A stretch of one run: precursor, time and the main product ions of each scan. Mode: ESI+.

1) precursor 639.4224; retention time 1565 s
m/z = 165.0288; 184.0709; 337.0158; 338.0261; 339.0212; 353.1820; 354.1865; 355.1885; 380.3094; 393.0805; 394.0839; 395.0859; 471.1153; 526.1744; 527.1768; 582.2343; 583.2374
rel_int = 2; 2; 3; 2; 3; 4; 8; 7; 7; 3; 9; 7; 4; 15; 32; 22; 100

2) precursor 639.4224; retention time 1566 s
m/z = 526.4716; 527.2972; 579.4034; 581.2637; 582.3026; 583.2701; 621.2178; 621.9080
rel_int = 2; 2; 2; 3; 21; 100; 5; 2

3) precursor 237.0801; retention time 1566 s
m/z = 116.9666; 134.9769; 152.9872; 195.0335; 237.0807
rel_int = 79; 10; 3; 100; 7

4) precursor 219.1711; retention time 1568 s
m/z = 135.0074; 145.0567; 159.1163; 177.1327; 178.0528; 201.2079; 203.2214
rel_int = 16; 70; 5; 25; 24; 100; 49

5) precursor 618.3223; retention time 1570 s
m/z = 154.1707; 167.0103; 306.2517; 338.3584; 345.3808; 363.3832; 379.0999; 382.3307; 400.1051; 454.4446; 458.3456; 504.3758; 520.4359; 554.5396; 555.5180; 558.1686; 559.4920; 560.3597; 589.4345; 591.2260; 600.6290; 604.2029
rel_int = 20; 29; 26; 29; 42; 17; 36; 29; 55; 16; 19; 21; 21; 23; 47; 21; 61; 37; 24; 23; 100; 27

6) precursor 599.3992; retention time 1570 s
m/z = 133.0847; 163.1089; 219.1712; 220.1745; 221.1776; 425.3233; 452.3333; 543.1855
rel_int = 2; 3; 92; 100; 38; 2; 4; 2

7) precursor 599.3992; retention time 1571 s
m/z = 203.1296; 204.2035; 219.1189; 220.1244; 221.0980; 525.3431; 526.3531; 541.9156; 580.9584; 581.7450; 582.3986; 590.7826
rel_int = 2; 2; 100; 94; 39; 7; 12; 2; 3; 15; 46; 3

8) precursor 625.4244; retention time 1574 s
m/z = 219.2212; 369.1062; 406.2183; 407.2539; 444.2782; 451.3663; 479.5551; 484.4529; 495.3958; 505.3361; 518.2162; 520.3794; 525.4446; 540.2012; 543.2230; 565.3829; 569.3107; 595.5123; 607.3069; 608.1417; 615.7114; 616.6171
rel_int = 19; 17; 90; 100; 15; 12; 12; 15; 12; 12; 18; 21; 15; 28; 15; 29; 13; 12; 46; 33; 14; 16

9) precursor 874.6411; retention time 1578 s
m/z = 295.0542; 503.6125; 566.6200; 590.1703; 592.1143; 656.2225; 689.7465; 690.8073; 698.8195; 745.1847; 754.2727; 787.5154; 789.2491; 789.9193; 815.5385; 856.5453; 857.5605; 865.4146
rel_int = 12; 3; 2; 6; 7; 7; 100; 2; 2; 2; 8; 11; 3; 2; 3; 16; 2; 4

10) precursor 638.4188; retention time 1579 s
m/z = 138.8795; 184.0691; 303.8394; 329.1960; 337.0168; 338.0292; 393.0793; 394.0850; 428.1151; 431.3054; 470.1136; 525.1702; 526.1749; 532.5046; 581.2332; 582.2368; 632.9954
rel_int = 2; 3; 2; 3; 4; 3; 9; 5; 3; 2; 3; 7; 31; 2; 13; 100; 3

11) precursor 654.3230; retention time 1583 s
m/z = 352.9741; 415.2742; 423.2544; 466.5229; 567.3043; 570.4580; 594.3113; 598.3152; 600.9562; 624.3162; 636.6769; 637.3478; 639.1072
rel_int = 2; 3; 3; 3; 3; 2; 2; 5; 2; 3; 18; 100; 2

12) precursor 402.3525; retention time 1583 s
m/z = 156.1361; 174.1464; 269.2439; 283.2591; 384.3427; 402.3524
rel_int = 6; 35; 100; 9; 4; 90

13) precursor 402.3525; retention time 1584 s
m/z = 174.1513; 269.2222; 270.0363; 283.2959; 384.3139; 385.1837
rel_int = 13; 100; 3; 12; 10; 3

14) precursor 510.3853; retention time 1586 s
m/z = 104.1432; 180.9831; 184.0782; 223.0930; 240.0596; 241.1491; 242.0644; 291.1978; 327.2898; 338.3169; 381.9310; 406.2341; 425.2010; 433.3468; 447.6833; 449.3180; 450.3918; 451.3175; 452.2452; 453.1708; 492.3753; 493.3875
rel_int = 53; 4; 16; 3; 8; 4; 8; 2; 6; 7; 2; 4; 2; 10; 3; 5; 12; 10; 4; 3; 34; 100

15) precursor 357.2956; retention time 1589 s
m/z = 95.0844; 109.0996; 115.0373; 121.0996; 123.1157; 135.1146; 149.1306; 163.1453; 167.0834; 227.9220; 247.2385; 265.2492; 265.9394; 267.9638; 279.9525; 287.0027; 296.2900; 298.8441; 301.1167; 316.8537; 326.8482; 339.2860
rel_int = 10; 9; 43; 14; 5; 15; 8; 5; 9; 14; 19; 14; 5; 33; 9; 25; 9; 5; 10; 100; 20; 12

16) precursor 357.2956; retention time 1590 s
m/z = 111.1257; 113.0923; 115.0672; 133.0975; 213.2355; 227.0604; 235.1140; 245.1756; 247.2287; 254.2452; 265.2808; 269.1280; 283.2989; 293.1681; 296.1016; 297.0822; 300.8640; 312.2560; 321.2703; 339.2683; 340.2427; 348.8511
rel_int = 4; 5; 17; 13; 5; 17; 4; 56; 8; 5; 55; 7; 34; 3; 4; 7; 3; 3; 4; 100; 13; 4

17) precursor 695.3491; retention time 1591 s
m/z = 438.2936; 439.4313; 505.6782; 506.4033; 507.3625; 532.1193; 533.4811; 597.5039; 607.7007; 610.1451; 634.3598; 636.6318; 637.4227; 638.7842; 651.3657; 659.6705; 660.3212; 663.6369; 667.9826; 677.6168; 678.5027; 687.2784
rel_int = 58; 20; 44; 46; 18; 26; 56; 100; 16; 29; 19; 34; 45; 23; 29; 23; 18; 79; 18; 68; 29; 22

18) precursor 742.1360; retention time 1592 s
m/z = 184.0395; 219.0811; 220.1982; 243.0604; 261.0800; 523.2770; 524.2755; 601.0794; 602.4003; 612.3415; 643.6234; 656.7377; 657.4512; 659.4547; 681.6455; 682.4677; 683.5219; 698.1332; 710.3030; 723.2478; 724.6351; 725.2515
rel_int = 12; 5; 4; 6; 6; 7; 9; 37; 11; 5; 8; 8; 10; 9; 12; 29; 76; 7; 5; 18; 63; 100

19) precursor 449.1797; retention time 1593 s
m/z = 97.0037; 117.0085; 135.0187; 147.0186; 149.0342; 159.0183; 165.0288; 179.0444; 197.0546; 210.9889; 211.0489; 213.0046; 215.0802; 243.0150; 323.1732; 331.0811; 353.1827; 361.0917; 371.1936; 387.1439; 417.1535; 449.1797
rel_int = 8; 100; 3; 45; 12; 5; 29; 13; 12; 4; 4; 16; 5; 83; 5; 3; 7; 13; 4; 4; 16; 9

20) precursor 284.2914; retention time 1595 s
m/z = 95.0835; 137.0919; 158.0796; 170.1301; 185.1423; 186.0313; 198.0723; 208.0930; 210.0874; 212.1291; 214.1686; 220.8964; 224.2119; 226.2854; 239.1049; 247.1241; 248.2984; 256.1939; 266.2348; 267.2499
rel_int = 8; 5; 5; 9; 7; 4; 6; 5; 6; 19; 4; 5; 8; 8; 4; 5; 45; 5; 100; 67

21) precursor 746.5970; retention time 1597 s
m/z = 184.0179; 185.0279; 463.3205; 547.4301; 605.6656; 661.2826; 686.4506; 711.4333; 728.3597; 729.4623
rel_int = 100; 3; 2; 3; 11; 3; 3; 4; 9; 8

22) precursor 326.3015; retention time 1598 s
m/z = 88.0621; 109.1251; 113.1268; 123.1062; 151.1824; 165.2033; 222.1569; 238.1233; 239.2404; 251.1547; 266.0903; 267.1366; 268.2581; 280.3217; 284.2190; 290.3085; 308.2557; 309.2851
rel_int = 100; 3; 3; 3; 2; 3; 2; 3; 13; 5; 7; 10; 4; 5; 5; 4; 17; 8

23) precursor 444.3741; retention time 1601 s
m/z = 184.1880; 221.1232; 223.1615; 264.3310; 283.2644; 290.2734; 311.3051; 325.3292; 327.1133; 335.3834; 341.1366; 346.3537; 367.0998; 368.2939; 384.2164; 385.2907; 400.0653; 408.2763; 412.4202; 416.3007; 426.4238; 427.3167
rel_int = 10; 13; 8; 14; 8; 13; 14; 20; 18; 10; 8; 13; 8; 9; 40; 8; 13; 14; 8; 10; 100; 39

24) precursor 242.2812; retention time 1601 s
m/z = 52.9811; 135.9923; 147.0069; 158.9691; 163.1294; 165.0089; 182.1135; 184.0480; 186.1348; 200.9545; 207.2603; 210.2086; 213.0109; 214.1532; 224.1117; 225.1543; 226.0623
rel_int = 2; 4; 20; 6; 2; 7; 5; 8; 7; 3; 7; 10; 10; 5; 100; 94; 2

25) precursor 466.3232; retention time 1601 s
m/z = 155.0082; 294.3115; 312.3216; 392.2870; 448.3120; 466.3216
rel_int = 4; 100; 42; 12; 20; 21

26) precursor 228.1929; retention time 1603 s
m/z = 151.1616; 175.1097; 193.1287; 210.1788; 211.1359
rel_int = 2; 33; 79; 16; 100

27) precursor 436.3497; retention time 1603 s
m/z = 98.9829; 124.9981; 184.0705; 436.3484
rel_int = 2; 59; 54; 100

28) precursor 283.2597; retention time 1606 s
m/z = 133.1625; 150.9765; 153.1270; 156.9918; 166.9532; 171.0081; 177.1093; 185.1394; 193.0605; 194.9750; 199.1526; 209.1565; 211.2546; 223.2006; 227.1282; 241.0278; 247.1920; 248.2376; 251.0934; 265.1364; 266.1272
rel_int = 4; 3; 3; 3; 4; 3; 9; 6; 3; 3; 9; 3; 7; 3; 9; 4; 14; 12; 3; 100; 26

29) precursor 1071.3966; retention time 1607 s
m/z = 99.9677; 195.1710; 244.9598; 287.1030; 304.9353; 312.7040; 315.0544; 347.0784; 363.9024; 414.7181; 433.1131; 479.0730; 497.0866; 506.3411; 511.0985; 529.1092; 547.9092; 909.9911; 922.8549
rel_int = 3; 2; 5; 7; 15; 2; 3; 17; 2; 2; 79; 38; 8; 3; 100; 6; 3; 3; 2

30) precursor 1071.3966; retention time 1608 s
m/z = 299.0132; 433.0861; 479.0437; 496.8489; 511.1213; 567.1769; 613.0332; 881.4961; 926.5748; 927.2922; 937.5155; 959.2430; 983.5289; 986.4133; 997.2886; 1012.5029; 1015.3590; 1027.6423; 1035.5201; 1039.4387; 1041.0514; 1053.6438
rel_int = 3; 37; 6; 2; 100; 86; 2; 6; 3; 11; 10; 32; 18; 6; 3; 6; 98; 4; 2; 4; 4; 6

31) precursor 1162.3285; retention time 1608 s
m/z = 335.8883; 378.0341; 395.8636; 438.0066; 524.0426; 570.0035; 575.0139; 600.0254; 601.0342; 602.0287; 1071.3287
rel_int = 3; 4; 7; 5; 17; 19; 2; 5; 8; 100; 2

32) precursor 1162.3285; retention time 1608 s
m/z = 524.1560; 570.1434; 600.1402; 601.0238; 602.0557; 656.0979; 657.0835; 658.1226; 1079.3766; 1135.4823
rel_int = 4; 5; 5; 7; 71; 7; 9; 100; 22; 2

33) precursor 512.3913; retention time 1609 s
m/z = 104.1057; 105.1089; 106.1092; 124.9985; 184.0707; 185.0743; 186.0752; 512.3901
rel_int = 83; 27; 3; 2; 8; 3; 2; 100

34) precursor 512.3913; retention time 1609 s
m/z = 105.0685; 106.1401; 184.0595; 307.3065; 327.2557; 358.2744; 407.2942; 424.3693; 425.3794; 433.2790; 434.1807; 435.1061; 449.2424; 451.6846; 452.4243; 453.3031; 454.4082; 476.3527; 480.1432; 494.4026; 495.4056; 503.9322
rel_int = 29; 18; 7; 8; 5; 5; 12; 6; 6; 5; 53; 36; 12; 16; 20; 11; 6; 9; 9; 86; 100; 4

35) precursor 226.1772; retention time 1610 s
m/z = 173.1058; 191.0991; 198.2378; 208.1291; 209.1037
rel_int = 33; 33; 3; 100; 71

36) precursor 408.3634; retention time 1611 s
m/z = 150.1044; 169.9886; 183.9138; 220.1431; 221.0907; 222.1415; 234.0852; 249.1675; 250.2602; 266.2557; 319.2843; 320.2529; 322.8066; 348.2957; 353.1696; 358.3460; 362.4288; 390.2754; 391.2931; 392.2113; 406.3100; 408.3620
rel_int = 7; 6; 8; 8; 58; 15; 5; 22; 100; 56; 11; 15; 7; 7; 6; 8; 51; 72; 46; 9; 35; 73

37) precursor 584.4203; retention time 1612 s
m/z = 104.1058; 184.0708; 584.4205
rel_int = 100; 19; 52

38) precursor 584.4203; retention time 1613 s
m/z = 183.9917; 219.0694; 220.0661; 229.1551; 311.2344; 312.2739; 371.2704; 455.2370; 499.2433; 522.3084; 524.4384; 525.3936; 526.4276; 527.9887; 529.2012; 539.5463; 541.4699; 549.5113; 565.8327; 566.4888; 567.5023; 575.8757
rel_int = 16; 35; 33; 15; 36; 11; 36; 10; 10; 9; 13; 44; 17; 26; 10; 9; 9; 14; 11; 47; 100; 20

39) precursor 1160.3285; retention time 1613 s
m/z = 333.8890; 376.0343; 393.8682; 436.0106; 522.0438; 568.0041; 600.0294
rel_int = 3; 4; 7; 7; 21; 21; 100

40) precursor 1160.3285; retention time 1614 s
m/z = 522.1158; 568.0638; 600.0393; 656.0929; 656.8208; 1077.3816
rel_int = 5; 6; 95; 100; 3; 14

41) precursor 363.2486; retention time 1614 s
m/z = 95.0841; 109.0995; 122.0737; 137.1305; 149.0213; 149.1298; 169.8589; 251.0426; 269.3000; 270.3026; 345.2138
rel_int = 7; 6; 3; 4; 100; 4; 4; 12; 6; 6; 5

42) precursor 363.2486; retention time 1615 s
m/z = 149.0748; 247.0533; 265.1405; 302.9864; 307.1892; 345.2504
rel_int = 15; 100; 29; 2; 3; 14

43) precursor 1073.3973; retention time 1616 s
m/z = 413.3320; 435.1534; 481.1404; 513.0042; 568.2548; 569.2428; 888.0760; 929.3591; 939.4771; 960.2711; 961.3234; 962.0040; 985.3668; 986.4810; 1012.5150; 1015.3596; 1016.4790; 1017.3584; 1018.3781; 1041.3290; 1055.6697; 1056.4979
rel_int = 4; 16; 5; 59; 6; 63; 5; 18; 6; 4; 41; 4; 30; 7; 4; 4; 6; 100; 7; 5; 4; 4

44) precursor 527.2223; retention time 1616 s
m/z = 100.9748; 165.0284; 187.0099; 219.0345; 229.1528; 245.0814; 264.9966; 275.1132; 393.1742; 439.1344; 471.1603
rel_int = 3; 5; 12; 3; 20; 5; 4; 89; 37; 36; 100

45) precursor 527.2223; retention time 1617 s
m/z = 187.0146; 229.1311; 307.2605; 393.2020; 439.1233; 471.1865; 509.3983; 510.3846; 518.5360
rel_int = 6; 16; 2; 8; 11; 100; 12; 5; 3

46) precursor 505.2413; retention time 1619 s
m/z = 179.0246; 271.2022; 285.2268; 310.2422; 379.2764; 397.3182; 409.2648; 417.2257; 427.3400; 431.1999; 444.2695; 447.3229; 449.1564; 459.2007; 460.3908; 462.2791; 469.3476; 473.2017; 475.1705; 487.3830; 488.5178; 489.2128
rel_int = 4; 6; 4; 3; 17; 5; 22; 24; 12; 4; 4; 9; 22; 3; 5; 6; 3; 100; 4; 11; 13; 13

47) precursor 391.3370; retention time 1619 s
m/z = 93.0534; 97.0998; 101.0584; 103.0733; 105.0528; 115.0739; 119.0684; 131.0684; 133.0839; 149.0212; 149.0787; 167.0316; 167.0892
rel_int = 8; 5; 9; 2; 3; 10; 6; 29; 15; 100; 28; 7; 10

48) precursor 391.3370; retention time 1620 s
m/z = 115.0749; 119.0745; 130.9723; 132.9862; 148.9660; 166.9587; 225.1889; 251.0410; 260.9868; 263.3177; 279.0752; 281.1511; 299.2143; 317.3130; 343.2599; 355.3299; 373.2617; 373.9482
rel_int = 5; 4; 27; 10; 87; 48; 7; 3; 9; 3; 29; 29; 55; 9; 9; 9; 100; 3

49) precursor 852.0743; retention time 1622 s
m/z = 465.3037; 541.2184; 578.7178; 594.5994; 645.6205; 667.5284; 668.2218; 677.7181; 715.5708; 736.7568; 747.6942; 764.5530; 765.7788; 769.5153; 791.6217; 792.9587; 793.6935; 809.4916; 825.1274; 833.2222; 835.0219; 835.6526
rel_int = 3; 5; 2; 2; 3; 4; 3; 3; 3; 3; 3; 6; 6; 7; 2; 12; 8; 3; 3; 7; 100; 4

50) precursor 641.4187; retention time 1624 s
m/z = 193.0385; 203.1874; 219.1016; 220.0948; 299.2572; 313.1943; 338.1888; 395.6660; 401.2196; 417.1687; 501.2672; 503.2579; 521.1954; 543.5168; 556.2767; 559.2297; 565.3474; 581.5185; 584.2299; 585.3878; 623.3305; 624.4424
rel_int = 3; 4; 100; 3; 3; 5; 3; 3; 7; 2; 3; 3; 5; 3; 5; 4; 3; 5; 6; 10; 19; 11

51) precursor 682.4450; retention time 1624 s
m/z = 117.0887; 125.1128; 133.0840; 162.0413; 165.0286; 171.0780; 184.0699; 217.2268; 218.1500; 241.0589; 249.9483; 284.7589; 297.1198; 314.0081; 353.1823; 374.1108; 393.0665; 525.2101; 581.1970; 581.2753; 637.3320
rel_int = 5; 4; 31; 3; 20; 4; 10; 3; 3; 10; 3; 3; 14; 3; 100; 4; 4; 24; 6; 63; 55

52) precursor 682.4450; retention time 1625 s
m/z = 229.7671; 356.1064; 428.4602; 488.0797; 546.8336; 547.6617; 588.1935; 597.3431; 607.5823; 621.3771; 630.0007; 637.3644; 638.3863; 664.4190; 665.4235; 673.5906; 674.5480
rel_int = 4; 3; 2; 3; 3; 7; 3; 4; 3; 3; 2; 100; 4; 6; 11; 49; 2

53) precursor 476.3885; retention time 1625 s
m/z = 133.0841; 135.1147; 177.1093; 222.9731; 223.9744; 224.9753; 309.2742; 473.1877; 474.2020
rel_int = 26; 2; 6; 6; 24; 51; 100; 4; 8

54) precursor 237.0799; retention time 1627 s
m/z = 116.9665; 134.9767; 152.9870; 195.0332; 237.0803
rel_int = 75; 10; 2; 100; 7

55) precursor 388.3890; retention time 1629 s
m/z = 119.0839; 121.0631; 165.0886; 259.1290; 268.2958; 270.3115; 388.3882
rel_int = 84; 2; 2; 3; 23; 4; 100

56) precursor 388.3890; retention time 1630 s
m/z = 119.0819; 259.0736; 268.3345; 270.3270; 283.3462; 315.2520; 329.2600; 345.1319; 370.3769; 371.1812
rel_int = 47; 35; 100; 23; 2; 44; 2; 2; 23; 33

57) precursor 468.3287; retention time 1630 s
m/z = 294.3113; 295.3145; 296.3179; 312.3214; 313.3248; 314.3278; 393.2895; 394.2924; 450.3179; 468.3285
rel_int = 56; 34; 100; 19; 14; 42; 3; 16; 29; 29

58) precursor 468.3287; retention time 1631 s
m/z = 296.3447; 312.2758; 313.2899; 314.2915; 425.2711; 448.3660; 449.3694; 450.3034; 451.3683
rel_int = 2; 6; 9; 15; 5; 4; 28; 100; 3

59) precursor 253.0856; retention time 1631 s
m/z = 95.0845; 108.9250; 109.0995; 116.9663; 121.0994; 123.1151; 126.9355; 132.9612; 137.1307; 150.9535; 150.9711; 168.9815; 193.0000; 195.0331; 196.1676; 197.1155; 207.2085; 211.0279; 229.9198; 235.1284; 235.2000; 239.9155
rel_int = 8; 39; 9; 33; 4; 7; 11; 20; 4; 13; 7; 100; 18; 38; 8; 4; 5; 19; 39; 6; 4; 11

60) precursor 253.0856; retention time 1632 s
m/z = 109.0599; 139.1000; 147.1133; 151.1385; 153.1395; 169.0815; 175.0791; 177.0103; 179.1550; 183.1067; 192.9148; 195.0444; 195.9961; 197.1342; 199.1938; 207.1794; 209.2133; 211.0357; 217.1586; 225.1485; 235.1680; 236.2274
rel_int = 3; 6; 6; 12; 3; 5; 6; 15; 4; 9; 44; 100; 3; 8; 5; 7; 3; 79; 22; 4; 92; 6

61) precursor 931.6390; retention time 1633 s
m/z = 325.0992; 448.3315; 466.3584; 467.3364; 566.4205; 625.1824; 648.5680; 675.3390; 746.5616; 786.6428; 787.8561; 804.7178; 828.3589; 846.6493; 870.2975; 871.6501; 873.7411; 889.5933; 890.3981; 913.4719; 914.6688; 931.6511
rel_int = 9; 13; 100; 10; 13; 25; 12; 9; 11; 10; 15; 10; 11; 22; 18; 22; 14; 12; 10; 72; 13; 64

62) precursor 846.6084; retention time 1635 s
m/z = 191.0765; 449.1201; 504.2859; 628.4492; 661.6934; 722.5586; 726.5562; 728.8871; 745.4078; 748.7239; 759.7004; 761.3168; 786.2915; 787.8342; 788.6823; 790.6213; 801.8282; 810.5660; 815.9792; 817.4500; 828.6097; 837.4728
rel_int = 4; 6; 4; 4; 100; 4; 4; 3; 6; 5; 9; 6; 11; 11; 7; 5; 6; 4; 5; 8; 35; 6

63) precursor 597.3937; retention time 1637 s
m/z = 167.9770; 184.0704; 219.1710; 451.2474; 512.2969
rel_int = 3; 11; 100; 6; 13

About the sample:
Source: Homo sapiens
Instrument: LTQ Orbitrap Velos
Sample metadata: time: 24 h; strain: Calu-3; extract: MPLEx chloroform/methanol, organic phase (lipids); method: lipidomics LC-MS/MS, positive mode, C18 column, LTQ Orbitrap Velos; material: cultured lung cells, lipid extract; treatment: pandemic H1N1 influenza virus (Cal04)
Dataset: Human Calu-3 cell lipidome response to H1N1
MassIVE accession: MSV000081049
